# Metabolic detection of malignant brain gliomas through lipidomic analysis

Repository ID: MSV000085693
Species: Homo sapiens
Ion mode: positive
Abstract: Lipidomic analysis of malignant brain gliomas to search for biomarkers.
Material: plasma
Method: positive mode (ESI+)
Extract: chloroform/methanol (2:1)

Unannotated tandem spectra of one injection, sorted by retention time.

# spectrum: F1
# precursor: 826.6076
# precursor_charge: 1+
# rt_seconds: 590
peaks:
59.061 = 1000
67.055 = 34
71.087 = 35
92.084 = 49
93.070 = 31
95.087 = 47
119.087 = 28
122.064 = 26
184.074 = 267
185.077 = 48
238.874 = 25
341.305 = 36
561.988 = 31
627.537 = 369
628.540 = 111
647.231 = 29
722.075 = 27
781.714 = 27
$$$$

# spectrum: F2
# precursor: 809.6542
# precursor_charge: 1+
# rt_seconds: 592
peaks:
60.082 = 36
86.097 = 205
125.000 = 115
146.982 = 85
184.074 = 1000
$$$$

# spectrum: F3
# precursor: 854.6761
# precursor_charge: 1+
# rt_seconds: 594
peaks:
86.097 = 159
125.000 = 92
184.074 = 1000
185.077 = 44
796.621 = 113
797.622 = 40
$$$$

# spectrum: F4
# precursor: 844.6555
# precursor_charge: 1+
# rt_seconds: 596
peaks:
60.082 = 47
86.097 = 146
125.000 = 87
184.074 = 1000
786.601 = 130
$$$$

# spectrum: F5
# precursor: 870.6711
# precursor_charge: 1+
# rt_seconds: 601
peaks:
86.097 = 180
125.000 = 78
184.074 = 1000
185.077 = 21
812.618 = 139
813.620 = 32
$$$$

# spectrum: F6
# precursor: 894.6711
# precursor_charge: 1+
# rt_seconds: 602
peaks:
86.097 = 185
125.000 = 101
184.074 = 1000
185.078 = 22
836.618 = 166
837.620 = 52
$$$$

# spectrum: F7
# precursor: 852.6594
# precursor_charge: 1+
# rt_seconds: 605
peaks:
60.082 = 22
86.097 = 187
125.000 = 89
184.074 = 1000
794.608 = 133
795.608 = 25
$$$$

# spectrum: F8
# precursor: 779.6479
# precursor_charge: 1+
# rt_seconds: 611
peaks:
60.082 = 21
86.097 = 155
125.000 = 68
184.074 = 1000
185.078 = 79
386.277 = 24
720.587 = 104
721.593 = 79
$$$$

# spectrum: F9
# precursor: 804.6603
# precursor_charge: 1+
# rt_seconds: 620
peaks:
60.082 = 29
86.097 = 160
104.108 = 28
125.000 = 84
184.074 = 1000
185.077 = 32
413.270 = 44
746.607 = 143
747.615 = 33
$$$$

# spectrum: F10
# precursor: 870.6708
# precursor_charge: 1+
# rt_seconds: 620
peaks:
86.097 = 177
92.091 = 21
125.000 = 72
184.074 = 1000
812.620 = 159
813.619 = 37
$$$$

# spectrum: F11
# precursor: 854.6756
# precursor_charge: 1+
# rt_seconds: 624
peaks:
60.082 = 35
86.097 = 172
125.000 = 103
184.074 = 1000
185.077 = 22
796.624 = 152
797.623 = 44
$$$$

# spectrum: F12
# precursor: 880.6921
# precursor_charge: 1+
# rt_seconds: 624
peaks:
86.097 = 150
125.000 = 90
184.074 = 1000
822.638 = 151
$$$$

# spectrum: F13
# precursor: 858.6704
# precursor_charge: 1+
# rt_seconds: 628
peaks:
86.097 = 148
125.000 = 75
184.074 = 1000
800.615 = 136
$$$$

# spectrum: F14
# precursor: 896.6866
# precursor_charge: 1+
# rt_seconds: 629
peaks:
86.097 = 169
125.000 = 97
184.074 = 1000
838.634 = 173
839.639 = 45
$$$$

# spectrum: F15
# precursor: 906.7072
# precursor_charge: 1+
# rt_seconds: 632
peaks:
86.097 = 170
92.084 = 31
125.000 = 65
184.074 = 1000
848.653 = 193
849.654 = 59
$$$$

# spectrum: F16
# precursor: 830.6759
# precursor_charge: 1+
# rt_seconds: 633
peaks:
60.082 = 24
86.097 = 158
125.000 = 85
184.074 = 1000
185.077 = 24
772.622 = 113
773.628 = 28
$$$$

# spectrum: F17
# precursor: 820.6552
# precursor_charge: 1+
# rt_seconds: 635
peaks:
60.082 = 32
86.097 = 156
125.000 = 88
184.074 = 1000
185.077 = 25
762.602 = 127
763.605 = 30
$$$$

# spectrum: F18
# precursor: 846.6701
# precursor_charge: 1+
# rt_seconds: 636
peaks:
60.082 = 32
86.097 = 170
125.000 = 88
184.074 = 1000
185.077 = 25
788.618 = 136
789.621 = 41
$$$$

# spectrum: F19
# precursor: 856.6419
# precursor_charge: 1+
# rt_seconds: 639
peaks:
60.082 = 22
86.097 = 181
102.129 = 20
125.000 = 109
128.012 = 22
184.074 = 1000
510.492 = 20
618.330 = 21
856.639 = 77
$$$$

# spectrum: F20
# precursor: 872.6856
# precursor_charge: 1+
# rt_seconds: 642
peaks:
86.097 = 168
125.000 = 92
184.074 = 1000
185.077 = 36
814.633 = 130
815.638 = 39
$$$$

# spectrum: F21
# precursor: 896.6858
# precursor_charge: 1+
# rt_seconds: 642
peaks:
86.097 = 148
125.000 = 108
184.074 = 1000
838.635 = 175
839.639 = 42
$$$$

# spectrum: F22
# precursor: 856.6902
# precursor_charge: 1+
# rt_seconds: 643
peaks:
60.082 = 28
86.097 = 159
125.000 = 83
184.074 = 1000
798.639 = 147
799.642 = 29
$$$$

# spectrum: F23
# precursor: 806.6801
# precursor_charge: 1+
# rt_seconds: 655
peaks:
86.097 = 190
125.000 = 89
184.074 = 1000
185.077 = 56
748.623 = 106
$$$$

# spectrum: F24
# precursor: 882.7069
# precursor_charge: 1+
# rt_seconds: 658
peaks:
86.097 = 168
125.000 = 92
184.074 = 1000
185.077 = 31
824.653 = 177
825.659 = 40
$$$$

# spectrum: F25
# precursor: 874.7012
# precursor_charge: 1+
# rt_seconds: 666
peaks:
86.097 = 157
87.100 = 23
125.000 = 80
184.074 = 1000
185.078 = 112
186.078 = 58
815.692 = 36
816.654 = 69
$$$$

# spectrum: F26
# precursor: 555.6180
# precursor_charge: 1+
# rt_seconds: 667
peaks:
57.071 = 36
58.066 = 1000
59.061 = 57
59.069 = 179
71.086 = 38
79.889 = 22
296.332 = 300
297.335 = 631
298.339 = 379
301.331 = 32
315.096 = 23
461.714 = 25
536.606 = 205
537.603 = 46
555.619 = 877
$$$$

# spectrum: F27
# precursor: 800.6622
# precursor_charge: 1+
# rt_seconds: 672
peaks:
59.061 = 49
71.074 = 24
81.071 = 23
86.097 = 128
115.919 = 22
125.000 = 110
149.025 = 24
166.833 = 21
184.074 = 1000
185.078 = 48
216.183 = 21
264.269 = 122
555.340 = 28
712.691 = 25
$$$$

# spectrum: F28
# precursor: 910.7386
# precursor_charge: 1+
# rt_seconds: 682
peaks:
86.097 = 125
125.000 = 92
184.074 = 1000
852.687 = 190
853.686 = 74
$$$$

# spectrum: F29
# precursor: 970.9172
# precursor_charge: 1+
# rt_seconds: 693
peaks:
92.091 = 20
268.300 = 42
296.332 = 89
324.363 = 100
352.397 = 56
562.629 = 63
580.640 = 1000
581.644 = 159
$$$$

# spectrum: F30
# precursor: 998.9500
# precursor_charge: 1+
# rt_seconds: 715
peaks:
296.332 = 141
352.395 = 114
590.659 = 63
608.672 = 1000
609.674 = 174
$$$$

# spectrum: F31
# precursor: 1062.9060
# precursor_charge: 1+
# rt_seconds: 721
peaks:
413.266 = 235
672.628 = 1000
673.630 = 254
$$$$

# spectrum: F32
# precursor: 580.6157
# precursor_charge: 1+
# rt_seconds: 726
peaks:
59.061 = 1000
75.022 = 28
115.894 = 29
225.129 = 39
270.948 = 33
282.243 = 34
301.142 = 124
302.145 = 157
343.983 = 36
527.073 = 37
$$$$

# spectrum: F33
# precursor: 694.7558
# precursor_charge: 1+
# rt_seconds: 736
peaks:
58.066 = 330
59.061 = 106
324.362 = 180
352.394 = 146
618.690 = 74
636.703 = 1000
637.706 = 230
$$$$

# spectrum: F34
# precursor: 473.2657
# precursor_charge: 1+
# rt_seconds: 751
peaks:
59.061 = 1000
82.542 = 22
86.234 = 24
88.113 = 154
122.824 = 25
144.265 = 23
413.269 = 112
$$$$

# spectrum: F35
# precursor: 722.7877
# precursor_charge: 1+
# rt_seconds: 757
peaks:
58.066 = 306
59.061 = 249
352.394 = 260
353.398 = 24
646.721 = 61
664.734 = 1000
665.738 = 251
$$$$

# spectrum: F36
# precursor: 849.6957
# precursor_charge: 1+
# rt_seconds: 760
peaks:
81.071 = 76
92.091 = 130
95.086 = 86
97.881 = 60
247.724 = 55
310.090 = 58
398.205 = 63
426.929 = 60
623.838 = 62
849.692 = 1000
$$$$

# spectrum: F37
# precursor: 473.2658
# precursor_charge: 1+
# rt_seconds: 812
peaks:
59.061 = 1000
88.113 = 154
92.084 = 40
341.330 = 22
401.817 = 21
413.267 = 121
$$$$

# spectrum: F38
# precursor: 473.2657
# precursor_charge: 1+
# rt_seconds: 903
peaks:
59.061 = 1000
88.113 = 127
209.803 = 21
413.266 = 107
$$$$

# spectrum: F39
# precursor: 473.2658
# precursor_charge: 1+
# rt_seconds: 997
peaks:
54.903 = 38
59.061 = 1000
88.113 = 156
413.266 = 105
464.748 = 42
$$$$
